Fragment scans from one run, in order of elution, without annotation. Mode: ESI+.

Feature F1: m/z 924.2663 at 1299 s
59.048[86] 73.047[999]
74.049[138] 147.064[267]
149.043[80] 207.033[131]
223.063[189] 266.998[356]
267.999[249] 281.050[330]
341.019[327] 342.021[76]
355.069[303] 357.063[66]

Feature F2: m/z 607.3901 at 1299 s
111.115[150] 177.110[109]
221.118[112] 289.154[418]
299.254[224] 323.215[171]
355.069[183] 467.237[109]
489.059[180] 537.309[999]
563.460[191] 589.483[268]
591.578[178] 607.387[440]

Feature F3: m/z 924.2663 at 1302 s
73.047[381] 267.000[188]
281.051[347] 282.054[117]
297.078[85] 341.016[662]
342.017[172] 355.069[999]
356.069[409] 357.067[146]
371.099[105] 415.035[152]
429.087[203] 430.090[140]

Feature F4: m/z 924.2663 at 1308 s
173.082[122] 209.024[227]
221.082[104] 266.998[135]
281.051[257] 282.049[179]
341.017[475] 355.070[999]
356.070[256] 357.067[91]
358.069[115] 415.038[91]
429.085[131] 431.105[108]

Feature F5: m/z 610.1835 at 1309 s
73.045[123] 149.043[43]
221.084[309] 222.082[112]
281.050[181] 282.051[48]
355.070[999] 356.071[467]
357.066[299] 358.069[121]
415.038[46] 417.036[57]
577.122[47] 610.184[254]

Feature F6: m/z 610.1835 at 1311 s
69.070[38] 73.047[999]
74.050[71] 147.064[351]
148.063[38] 221.083[339]
266.998[434] 267.999[199]
281.051[170] 282.053[58]
283.051[72] 355.068[284]
400.985[73] 402.984[53]

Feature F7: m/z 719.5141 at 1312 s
60.043[80] 78.897[185]
183.903[102] 265.251[35]
397.271[43] 467.237[40]
529.477[78] 665.206[106]
686.427[65] 691.590[39]
703.555[44] 703.695[30]
704.322[56] 719.513[999]

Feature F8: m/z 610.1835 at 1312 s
73.047[109] 147.063[92]
221.084[477] 223.079[179]
224.061[52] 266.999[58]
281.051[288] 355.069[999]
356.070[402] 357.068[291]
358.070[54] 371.099[76]
416.038[63] 610.184[229]

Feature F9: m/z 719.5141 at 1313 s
283.203[53] 286.276[199]
324.321[74] 327.078[93]
397.233[84] 454.423[109]
579.352[51] 593.379[43]
594.370[131] 600.545[13]
607.388[49] 661.528[93]
719.516[999]

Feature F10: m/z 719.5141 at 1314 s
57.068[35] 59.061[55]
99.116[16] 311.291[131]
327.075[94] 328.075[88]
402.331[128] 431.221[60]
453.211[99] 549.418[55]
593.372[105] 594.375[103]
665.378[193] 719.518[999]

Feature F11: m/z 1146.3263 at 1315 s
221.084[380] 281.051[255]
282.051[549] 341.017[999]
343.014[460] 355.067[742]
356.065[204] 359.065[303]
371.100[544] 429.089[666]
430.085[539] 431.092[199]
445.115[266] 460.131[256]

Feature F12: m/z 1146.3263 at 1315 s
73.046[864] 109.098[163]
147.067[146] 207.034[594]
222.084[268] 224.066[395]
266.997[789] 267.994[296]
281.052[707] 339.036[178]
341.016[999] 342.016[193]
355.071[447] 357.067[503]

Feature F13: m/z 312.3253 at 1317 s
69.025[363] 69.070[464]
133.012[520] 209.093[282]
212.034[249] 213.047[764]
225.054[412] 238.043[408]
241.073[399] 244.008[586]
247.094[237] 253.074[478]
267.061[999] 300.066[362]

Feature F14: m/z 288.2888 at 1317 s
57.071[193] 88.077[408]
288.291[999]

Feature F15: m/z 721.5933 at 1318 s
181.037[104] 258.246[103]
425.298[44] 426.306[35]
442.362[105] 490.312[18]
652.429[43] 665.377[53]
705.544[35] 721.594[999]

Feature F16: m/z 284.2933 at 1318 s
81.070[314] 85.063[999]
100.074[521] 122.098[391]
175.150[367] 182.108[363]
269.118[210] 284.292[677]

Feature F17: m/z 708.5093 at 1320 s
179.177[25] 284.131[29]
285.169[52] 461.942[48]
495.267[38] 551.326[89]
607.386[463] 608.394[155]
633.367[25] 663.453[999]
664.457[483] 665.455[203]
708.509[212]

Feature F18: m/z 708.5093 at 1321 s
82.072[55] 109.098[94]
128.104[135] 186.134[70]
383.140[105] 439.203[170]
440.206[103] 495.264[999]
496.269[424] 551.325[693]
552.335[232] 553.338[113]
607.388[288] 608.397[75]

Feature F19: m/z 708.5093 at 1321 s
477.303[40] 495.264[72]
551.327[118] 607.390[241]
608.398[129] 663.453[999]
664.457[562] 665.459[153]
666.462[27] 708.509[243]

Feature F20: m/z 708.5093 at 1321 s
57.070[766] 58.072[115]
147.114[190] 307.111[99]
308.108[100] 327.078[515]
328.081[286] 383.139[999]
384.143[106] 439.202[785]
440.208[467] 441.210[118]
495.265[577] 496.270[245]

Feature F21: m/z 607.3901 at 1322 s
57.070[26] 279.230[28]
327.075[47] 355.070[104]
383.139[41] 439.203[201]
495.265[798] 496.266[286]
498.275[27] 538.316[37]
551.328[999] 552.328[537]
553.329[79] 607.391[654]

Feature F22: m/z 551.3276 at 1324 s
99.080[36] 147.113[21]
307.103[30] 356.250[42]
383.144[65] 426.290[26]
439.203[218] 440.204[91]
441.215[32] 495.264[999]
496.201[22] 496.266[410]
497.272[123] 551.327[328]

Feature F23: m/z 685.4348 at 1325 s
55.055[281] 57.070[317]
58.075[153] 67.055[271]
69.069[281] 73.045[315]
109.101[189] 193.081[139]
250.072[223] 283.046[219]
290.104[163] 438.274[249]
670.523[131] 685.430[999]

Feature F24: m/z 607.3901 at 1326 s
57.069[33] 58.073[34]
73.031[54] 74.096[34]
439.202[137] 440.209[52]
467.223[33] 495.264[733]
496.269[249] 497.280[37]
551.328[999] 552.331[503]
553.337[45] 607.389[547]

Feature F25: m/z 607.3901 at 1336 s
109.099[57] 179.176[56]
241.198[81] 283.261[88]
325.329[53] 355.071[73]
397.155[51] 495.265[421]
496.268[127] 539.318[73]
547.484[50] 551.328[999]
552.330[413] 607.390[531]

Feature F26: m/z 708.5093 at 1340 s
59.062[168] 347.276[99]
361.031[131] 369.328[103]
488.446[68] 551.326[248]
607.249[127] 607.397[366]
608.396[455] 663.450[999]
664.392[92] 664.453[484]
665.457[520] 680.486[189]

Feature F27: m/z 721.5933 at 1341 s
59.062[130] 60.058[55]
113.098[20] 117.090[23]
283.257[32] 493.380[25]
495.259[46] 537.389[42]
563.371[21] 673.519[32]
678.474[19] 688.632[30]
705.595[23] 721.591[999]

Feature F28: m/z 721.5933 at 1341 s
59.060[89] 121.099[35]
194.198[79] 213.163[66]
269.114[41] 280.106[42]
296.329[74] 299.307[38]
339.220[51] 498.268[44]
503.520[22] 519.387[48]
594.287[17] 721.591[999]

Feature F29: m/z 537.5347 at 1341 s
111.115[168] 123.113[61]
134.087[47] 254.268[55]
281.295[377] 282.158[193]
282.281[690] 283.280[278]
299.304[999] 300.308[138]
453.400[96] 467.223[58]
520.526[74] 537.530[979]

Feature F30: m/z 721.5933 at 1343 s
59.061[25] 84.910[50]
311.220[33] 374.068[93]
664.445[11] 705.480[11]
705.595[24] 707.429[31]
707.587[53] 721.591[999]

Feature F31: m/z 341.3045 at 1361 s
73.044[277] 128.048[818]
154.060[234] 168.090[225]
169.044[250] 183.121[97]
200.038[38] 216.085[63]
258.095[999] 272.143[424]
297.934[349] 298.126[232]

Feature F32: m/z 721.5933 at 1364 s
71.085[731] 88.028[277]
207.168[20] 229.160[403]
341.021[131] 392.252[188]
432.402[58] 435.321[145]
449.317[87] 469.252[260]
533.376[588] 696.643[127]
721.593[999]

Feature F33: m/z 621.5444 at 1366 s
71.085[107] 151.144[231]
179.178[362] 266.164[421]
311.296[616] 313.272[554]
315.187[107] 375.150[199]
400.297[110] 487.914[593]
553.287[282] 575.520[536]
617.431[363] 621.551[999]

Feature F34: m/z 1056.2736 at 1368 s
73.046[245] 147.063[340]
267.002[283] 281.049[399]
283.047[248] 341.017[701]
355.070[999] 356.072[347]
357.071[272] 371.103[316]
373.098[173] 415.034[178]
429.088[501] 430.091[197]

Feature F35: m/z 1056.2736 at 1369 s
73.046[142] 147.065[215]
207.028[109] 238.079[98]
281.050[457] 283.054[93]
341.017[447] 342.019[143]
355.068[999] 356.069[318]
357.065[120] 371.097[144]
429.087[159] 430.090[236]

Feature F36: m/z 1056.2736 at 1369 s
73.047[994] 74.049[145]
147.065[280] 223.063[659]
225.070[167] 237.081[207]
266.999[999] 281.050[690]
282.052[166] 341.017[933]
343.012[163] 355.071[339]
356.072[152] 357.065[256]

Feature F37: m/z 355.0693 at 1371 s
73.047[999] 106.064[210]
122.007[163] 146.094[337]
187.102[144] 198.047[223]
206.996[340] 222.932[178]
235.073[234] 252.090[183]
252.112[173] 267.117[182]
272.132[189] 311.215[160]

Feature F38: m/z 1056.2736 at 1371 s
73.047[999] 74.046[112]
148.070[124] 207.034[157]
209.029[115] 266.999[405]
267.995[169] 281.050[568]
282.052[174] 341.016[667]
342.015[239] 355.069[643]
356.071[264] 357.066[114]

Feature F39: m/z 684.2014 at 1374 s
221.084[181] 222.083[151]
281.050[149] 282.051[93]
295.102[73] 296.106[144]
341.017[256] 355.069[243]
357.064[77] 429.086[999]
430.091[499] 431.086[385]
432.081[91] 684.199[419]

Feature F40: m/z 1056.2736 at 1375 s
73.047[119] 147.065[108]
266.998[220] 281.050[352]
282.050[113] 341.017[238]
342.019[102] 355.070[999]
356.068[298] 358.068[99]
371.102[313] 372.099[106]
429.085[232] 430.085[193]

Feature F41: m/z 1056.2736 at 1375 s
73.047[999] 74.047[102]
147.065[285] 225.059[105]
266.998[838] 268.001[241]
268.999[109] 281.051[504]
282.050[133] 326.964[127]
341.016[325] 355.070[482]
356.066[155] 357.070[194]

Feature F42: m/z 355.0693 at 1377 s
73.047[999] 75.043[77]
83.084[200] 109.062[95]
193.057[116] 197.108[74]
235.058[79] 236.071[77]
250.970[145] 252.111[66]
252.966[97] 254.048[70]
273.130[187] 314.190[84]

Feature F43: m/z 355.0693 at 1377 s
55.054[999] 67.053[653]
73.046[848] 75.042[512]
124.009[318] 149.027[289]
179.961[288] 207.107[355]
208.072[308] 225.081[531]
237.053[269] 246.221[377]
252.961[256] 294.131[259]

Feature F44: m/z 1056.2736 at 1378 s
57.033[117] 73.047[999]
147.066[372] 151.042[135]
207.032[449] 223.063[167]
266.998[261] 268.000[208]
281.050[750] 341.017[321]
343.015[205] 355.069[462]
356.069[233] 357.068[98]

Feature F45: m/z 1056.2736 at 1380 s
73.047[235] 147.065[67]
148.065[70] 225.060[78]
281.054[213] 341.018[139]
343.010[87] 355.069[999]
356.070[481] 357.065[123]
371.098[157] 372.104[98]
429.092[282] 579.126[77]

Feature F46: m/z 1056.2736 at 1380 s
73.047[999] 147.064[188]
207.032[185] 221.081[169]
226.946[138] 237.077[490]
241.190[153] 266.999[665]
267.998[228] 281.051[132]
341.017[709] 342.016[160]
355.066[251] 356.067[148]

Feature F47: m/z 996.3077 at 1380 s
73.047[268] 221.083[265]
222.083[192] 223.063[333]
237.081[511] 266.998[198]
281.051[198] 341.024[209]
355.069[999] 356.071[366]
357.070[215] 371.100[349]
429.086[200] 430.085[457]

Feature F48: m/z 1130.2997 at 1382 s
73.047[160] 147.064[308]
223.062[143] 281.050[437]
282.052[209] 297.083[113]
341.017[472] 355.069[999]
356.069[455] 357.067[193]
371.099[740] 372.099[338]
429.086[260] 430.086[129]

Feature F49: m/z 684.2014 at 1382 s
102.128[253] 123.040[142]
207.028[120] 221.084[325]
281.049[258] 295.098[190]
341.013[206] 343.022[130]
355.068[268] 429.086[999]
430.091[268] 431.081[256]
489.045[225] 684.201[434]

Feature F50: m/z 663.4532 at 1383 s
59.061[413] 227.197[287]
264.267[132] 358.065[148]
429.087[237] 458.474[198]
495.272[113] 551.322[997]
552.331[263] 607.316[192]
607.387[990] 608.387[177]
609.389[156] 663.447[999]

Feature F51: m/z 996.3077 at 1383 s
73.047[328] 74.044[227]
223.063[160] 237.079[438]
239.072[161] 266.996[207]
281.051[250] 282.050[309]
341.015[171] 355.068[999]
356.069[416] 357.065[193]
371.101[317] 430.089[245]

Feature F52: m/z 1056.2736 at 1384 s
163.060[139] 223.061[143]
237.078[266] 281.050[412]
341.016[290] 342.016[200]
343.013[140] 355.070[999]
356.070[136] 357.065[209]
371.101[188] 430.086[222]
431.089[117] 445.117[113]

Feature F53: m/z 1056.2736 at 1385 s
73.047[999] 74.049[98]
97.100[116] 147.062[96]
223.064[106] 237.079[107]
266.999[252] 281.050[371]
297.078[98] 341.017[506]
342.017[123] 343.020[105]
355.067[440] 356.073[148]

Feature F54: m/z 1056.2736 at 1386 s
221.085[136] 237.077[159]
266.997[161] 281.052[307]
282.049[206] 297.081[145]
341.018[459] 355.070[999]
356.071[403] 371.099[427]
373.097[162] 429.089[384]
430.087[181] 445.121[141]

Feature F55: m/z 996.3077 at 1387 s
73.045[344] 207.033[219]
221.080[291] 237.079[999]
266.998[636] 281.050[384]
341.017[655] 343.013[218]
355.070[805] 357.070[286]
373.099[313] 429.087[309]
443.297[247] 445.121[217]

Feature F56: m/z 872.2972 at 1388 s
135.061[659] 197.076[764]
209.082[343] 269.047[436]
272.100[320] 281.050[999]
283.099[407] 343.067[775]
348.113[369] 357.118[825]
493.150[954] 496.154[436]
556.162[354] 872.293[449]

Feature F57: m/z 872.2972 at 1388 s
73.047[119] 99.079[123]
135.062[999] 136.066[265]
147.065[157] 197.077[826]
198.083[185] 209.081[472]
221.085[146] 267.068[170]
269.049[117] 283.100[213]
327.033[171] 343.065[290]

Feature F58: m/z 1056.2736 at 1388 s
74.046[162] 223.062[304]
224.065[143] 266.996[141]
267.997[283] 281.053[233]
282.051[199] 341.018[824]
342.019[134] 355.069[999]
356.070[468] 357.073[229]
371.102[457] 429.088[394]

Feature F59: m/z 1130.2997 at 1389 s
73.046[153] 221.084[132]
266.998[121] 281.051[360]
283.049[139] 341.017[385]
355.068[999] 356.069[295]
371.100[548] 372.102[196]
429.087[198] 430.089[156]
431.086[112] 446.124[91]

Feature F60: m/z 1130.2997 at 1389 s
73.047[999] 147.067[115]
221.084[132] 223.062[104]
266.998[389] 281.050[490]
282.050[99] 341.016[298]
342.019[145] 343.015[250]
355.067[511] 357.065[128]
429.088[118] 560.134[75]

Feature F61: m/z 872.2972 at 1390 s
136.065[373] 197.077[768]
271.098[530] 281.050[404]
283.099[730] 343.065[729]
344.068[393] 345.115[999]
419.133[780] 420.134[372]
493.155[415] 494.154[496]
495.153[396] 565.115[342]

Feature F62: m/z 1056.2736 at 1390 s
73.048[163] 223.063[140]
266.999[246] 281.050[521]
283.049[130] 341.016[540]
342.021[234] 343.017[338]
355.071[999] 356.069[504]
357.067[262] 371.100[534]
429.091[492] 430.087[233]

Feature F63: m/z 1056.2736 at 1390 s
73.046[999] 147.065[212]
207.034[250] 223.064[145]
267.000[755] 268.997[122]
281.050[305] 282.051[137]
325.983[133] 341.016[386]
342.020[200] 355.069[538]
356.071[210] 415.039[194]

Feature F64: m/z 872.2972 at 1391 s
135.061[450] 136.059[267]
157.111[206] 197.076[536]
210.084[268] 269.045[357]
281.052[527] 283.098[313]
343.066[999] 345.116[704]
357.117[378] 419.134[245]
493.155[375] 495.143[207]

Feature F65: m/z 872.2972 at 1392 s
96.089[242] 135.062[999]
136.065[613] 175.075[183]
193.047[214] 197.077[542]
209.081[201] 211.075[252]
268.067[336] 269.049[206]
271.094[270] 281.052[449]
283.100[264] 593.269[207]

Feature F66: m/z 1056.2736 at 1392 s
73.045[140] 223.062[82]
281.052[171] 282.054[75]
342.018[112] 355.068[180]
356.068[96] 357.063[85]
371.101[999] 373.105[135]
445.121[260] 446.118[178]
503.107[133] 668.185[74]

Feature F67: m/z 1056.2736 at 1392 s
73.048[72] 147.062[203]
223.062[95] 225.058[98]
266.998[102] 281.051[254]
282.048[77] 341.016[296]
342.019[116] 355.069[999]
356.069[181] 357.069[102]
371.100[134] 429.088[172]

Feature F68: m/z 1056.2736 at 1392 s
73.047[999] 74.048[115]
147.063[243] 147.100[112]
207.031[169] 223.063[144]
237.077[209] 267.000[489]
281.050[366] 282.050[132]
283.048[166] 341.018[280]
342.019[172] 355.068[290]

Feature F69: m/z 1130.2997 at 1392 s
237.079[217] 238.079[166]
336.238[142] 355.070[369]
371.100[999] 372.100[381]
373.102[165] 374.104[128]
429.088[171] 445.120[470]
446.123[146] 447.118[248]
593.152[152] 1130.297[239]

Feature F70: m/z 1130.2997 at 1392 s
73.047[147] 237.080[178]
281.051[298] 341.016[497]
355.070[999] 356.069[302]
357.070[255] 371.101[465]
372.099[234] 373.100[175]
429.090[280] 430.085[129]
445.121[192] 503.100[151]

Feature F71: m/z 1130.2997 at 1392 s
73.047[999] 149.043[153]
237.079[178] 266.998[384]
267.999[152] 268.995[157]
281.050[276] 282.051[110]
326.964[149] 341.017[727]
355.069[857] 356.067[218]
357.064[159] 429.087[113]

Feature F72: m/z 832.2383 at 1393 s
67.055[135] 73.047[999]
147.063[487] 221.084[390]
222.084[112] 251.198[165]
281.051[816] 283.046[137]
324.981[168] 342.019[141]
355.070[287] 356.073[130]
357.070[112] 415.040[110]

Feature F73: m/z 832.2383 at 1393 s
58.024[171] 73.047[999]
132.923[112] 147.066[568]
207.033[495] 221.083[671]
266.999[252] 268.998[155]
281.050[192] 341.015[121]
355.068[308] 384.953[131]
400.980[415] 518.951[160]

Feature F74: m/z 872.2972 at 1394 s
64.977[274] 135.063[999]
136.067[159] 147.063[134]
193.052[500] 197.076[756]
281.049[135] 283.046[142]
284.099[178] 327.038[123]
329.035[210] 343.014[111]
344.064[203] 571.515[162]

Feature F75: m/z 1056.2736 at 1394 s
73.047[999] 74.047[169]
147.065[277] 163.060[168]
207.031[198] 238.076[198]
266.998[533] 281.051[908]
341.018[757] 342.021[283]
343.019[130] 355.068[332]
356.073[118] 357.069[149]

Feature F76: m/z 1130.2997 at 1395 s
147.066[108] 237.078[261]
281.051[476] 298.079[107]
355.070[999] 356.068[369]
357.065[201] 371.100[369]
372.092[157] 416.037[151]
429.089[433] 430.088[157]
445.117[126] 505.105[115]

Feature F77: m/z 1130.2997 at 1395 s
73.047[999] 74.048[199]
75.043[145] 147.066[205]
237.079[235] 266.998[684]
267.997[160] 268.996[123]
281.052[299] 341.017[397]
342.020[251] 355.067[783]
356.070[320] 429.087[112]

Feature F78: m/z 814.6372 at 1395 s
73.045[531] 176.163[228]
382.228[346] 383.249[403]
465.361[235] 467.373[672]
483.368[389] 503.100[226]
505.502[312] 515.414[487]
600.503[999] 637.460[625]
798.161[177] 814.634[334]

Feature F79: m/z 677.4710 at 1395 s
178.132[180] 281.224[136]
467.252[31] 474.998[68]
492.284[236] 507.418[50]
537.311[913] 538.319[585]
607.390[999] 607.480[77]
608.403[317] 608.897[139]
631.480[353] 677.464[293]

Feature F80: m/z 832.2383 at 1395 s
74.094[280] 99.079[369]
221.084[207] 223.077[151]
281.050[240] 283.048[221]
295.104[221] 355.069[999]
356.071[108] 357.063[205]
429.088[419] 503.108[321]
703.614[145] 832.242[632]

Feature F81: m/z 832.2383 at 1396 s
73.047[201] 74.047[237]
99.079[366] 123.115[209]
147.065[401] 221.083[924]
281.050[999] 341.017[462]
342.012[300] 355.070[913]
356.065[383] 405.258[202]
416.033[203] 633.404[207]

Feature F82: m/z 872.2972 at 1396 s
197.076[999] 198.077[648]
209.081[569] 262.192[731]
269.044[294] 283.098[526]
343.066[735] 345.116[759]
346.119[499] 357.116[370]
405.082[322] 419.131[335]
493.159[462] 496.146[389]

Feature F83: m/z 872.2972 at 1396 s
95.085[218] 135.061[606]
157.099[159] 197.077[999]
209.082[430] 253.019[171]
265.257[142] 272.099[164]
281.048[459] 283.099[294]
288.072[154] 343.063[268]
346.113[172] 355.065[168]

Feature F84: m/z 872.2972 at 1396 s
73.047[365] 135.063[999]
192.979[113] 193.050[208]
197.076[252] 209.079[252]
233.220[133] 256.068[162]
269.046[321] 281.050[154]
283.099[98] 327.037[418]
328.037[130] 343.066[109]

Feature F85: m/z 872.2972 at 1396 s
197.080[999] 209.078[479]
271.097[396] 282.047[688]
283.098[465] 343.064[499]
345.116[734] 403.034[733]
405.080[337] 419.134[655]
420.129[366] 433.129[416]
493.153[631] 872.293[803]

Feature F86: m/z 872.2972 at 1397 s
73.047[166] 84.087[201]
107.030[147] 135.063[999]
136.060[174] 193.049[223]
209.080[530] 267.068[152]
269.046[209] 281.047[263]
282.050[310] 333.111[208]
343.065[194] 390.980[209]

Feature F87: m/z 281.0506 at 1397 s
69.068[298] 73.047[675]
135.063[244] 209.104[212]
225.099[790] 238.135[150]
239.124[165] 240.276[135]
241.133[227] 248.988[147]
251.986[260] 265.020[999]
267.012[728] 281.052[949]

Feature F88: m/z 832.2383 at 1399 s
337.310[215] 355.070[858]
356.072[722] 371.094[146]
429.089[179] 431.090[143]
503.106[372] 534.422[148]
575.502[176] 591.497[277]
604.480[247] 677.438[199]
826.067[332] 832.237[999]

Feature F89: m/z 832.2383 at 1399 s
73.045[423] 119.084[142]
147.066[479] 148.063[154]
221.085[322] 222.081[126]
239.238[128] 268.001[111]
281.048[301] 281.113[148]
282.053[351] 326.961[121]
341.014[390] 355.069[999]

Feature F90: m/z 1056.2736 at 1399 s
73.046[688] 160.120[208]
221.084[167] 222.077[242]
237.077[365] 266.998[194]
267.997[169] 281.051[759]
341.020[369] 355.070[999]
356.070[492] 371.101[518]
372.099[217] 429.091[267]

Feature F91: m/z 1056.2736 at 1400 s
59.048[122] 73.047[999]
147.067[332] 209.010[125]
221.080[185] 223.063[174]
238.078[239] 266.998[350]
281.050[250] 341.017[550]
342.017[340] 355.069[315]
356.069[266] 357.067[120]

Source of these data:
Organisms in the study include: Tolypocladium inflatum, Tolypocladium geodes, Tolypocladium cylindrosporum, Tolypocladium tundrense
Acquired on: 6545 Q-TOF LC/MS
Preparation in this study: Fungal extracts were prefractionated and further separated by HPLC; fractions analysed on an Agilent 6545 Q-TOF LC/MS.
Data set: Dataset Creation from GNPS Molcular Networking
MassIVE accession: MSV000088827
